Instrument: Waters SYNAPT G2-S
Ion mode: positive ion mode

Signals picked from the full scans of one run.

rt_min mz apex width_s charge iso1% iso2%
7.50 601.3623 5.9e3 21 2 61 -
7.50 480.2772 3.2e3 17 - - -
7.64 652.8988 3.3e3 26 - - -
7.64 674.4110 3.1e3 29 2 90 -
7.64 271.1893 2.7e3 17 - - -
7.64 848.5020 2.6e3 29 - - -
7.70 100.9571 4.5e3 143 - - -
7.70 141.9837 3.4e3 135 - - -
7.70 549.3217 2.1e3 24 - - -
7.76 229.1428 5.3e3 16 - - -
7.76 799.5531 2.6e3 21 - - -
7.90 297.9231 3.1e3 33 - - -
7.99 542.3328 1.4e4 17 2 53 -
8.05 498.3073 1.6e4 26 2 52 -
8.05 476.2938 1.5e4 12 - - -
8.05 659.4066 1.3e4 29 2 73 -
8.05 520.8219 7.6e3 26 2 41 -
8.05 461.9418 6.1e3 21 3 63 -
8.05 476.6182 4.7e3 26 3 61 -
8.05 634.9151 4.0e3 26 - - -
8.05 678.9385 2.8e3 38 - - -
8.05 747.4565 2.7e3 26 - - -
8.13 593.3648 3.3e4 29 - - -
8.13 615.3803 2.1e4 16 2 66 -
8.13 637.3909 1.6e4 21 2 58 -
8.13 510.6382 9.0e3 42 - - -
8.13 525.3167 7.1e3 33 3 90 -
8.13 623.3682 6.3e3 24 - - -
8.13 754.9688 4.9e3 24 - - -
8.13 601.3541 4.4e3 34 - - -
8.13 555.0013 3.3e3 21 - - -
8.13 604.3903 3.3e3 24 - - -
8.13 594.0222 2.4e3 33 - - -
8.13 598.6941 2.3e3 29 - - -
8.13 432.5922 2.1e3 26 - - -
8.19 527.3283 3.9e4 12 2 53 -
8.19 549.3385 3.8e4 38 2 56 -
8.19 571.3539 3.1e4 26 2 56 -
8.19 710.4394 1.6e4 17 2 72 -
8.19 481.2906 1.2e4 21 - - -
8.19 466.6147 1.1e4 26 3 82 -
8.19 495.9659 9.9e3 21 3 79 -
8.19 732.4494 9.4e3 38 2 75 -
8.19 603.3634 6.8e3 38 3 77 -
8.19 589.0214 6.4e3 33 - - -
8.19 618.0374 4.5e3 42 - - -
8.19 707.9592 4.5e3 26 - - -
8.19 511.3081 3.5e3 42 - - -
8.19 751.9846 2.4e3 38 - - -
8.19 596.3746 2.3e3 26 - - -
8.19 613.7035 2.2e3 29 - - -
8.25 644.4018 4.6e4 12 2 69 -
8.25 505.3146 4.0e4 25 - - -
8.25 666.4142 3.3e4 21 2 62 -
8.25 483.3027 3.2e4 12 - - -
8.25 688.4242 2.2e4 33 2 71 -
8.25 529.9874 1.6e4 30 3 74 -
8.25 544.6627 1.3e4 21 3 88 -
8.25 559.3392 1.1e4 21 3 80 -
8.25 652.3928 1.1e4 25 - - -
8.25 641.9233 1.1e4 25 - - -
8.25 451.9397 9.5e3 21 3 76 -
8.25 535.3163 9.1e3 30 - - -
8.25 663.9351 8.8e3 25 - - -
8.25 139.9882 7.5e3 156 - - -
8.25 574.0123 7.2e3 35 3 100 -
8.25 685.9485 6.0e3 21 - - -
8.25 655.4190 5.8e3 51 - - -
8.25 805.5039 5.3e3 26 1 51 -
8.25 652.0615 4.1e3 33 - - -
8.25 637.7242 4.0e3 29 - - -
8.25 677.4394 3.1e3 21 - - -
8.25 535.6499 2.8e3 34 - - -
8.33 578.3625 6.5e4 14 2 63 -
8.33 600.3754 5.7e4 21 2 61 -
8.33 622.3884 4.3e4 17 2 62 -
8.33 717.4479 3.3e4 21 2 72 -
8.33 739.4610 2.2e4 17 2 77 -
8.33 500.6380 2.0e4 14 3 95 -
8.33 608.3665 1.9e4 26 - - -
8.33 515.3125 1.6e4 35 3 86 -
8.33 597.8965 1.3e4 26 - - -
8.33 593.6954 1.1e4 26 - - -
8.33 761.4747 1.1e4 21 2 95 -
8.33 608.0335 8.8e3 33 - - -
8.33 518.3234 8.6e3 12 - - -
8.33 259.1693 7.7e3 30 - - -
8.33 491.2883 7.3e3 12 - - -
8.33 589.3847 7.2e3 26 - - -
8.33 630.3817 6.7e3 50 - - -
8.33 736.9833 6.6e3 26 - - -
8.33 622.7116 6.3e3 54 3 88 -
8.33 783.9897 5.8e3 25 - - -
8.33 608.7053 4.0e3 21 - - -
8.33 725.9451 3.9e3 42 - - -
8.33 747.9564 3.9e3 42 - - -
8.33 584.0160 3.8e3 38 - - -
8.33 599.0227 2.3e3 38 - - -
8.39 556.3489 6.3e4 25 - - -
8.39 534.3362 5.9e4 12 2 59 -
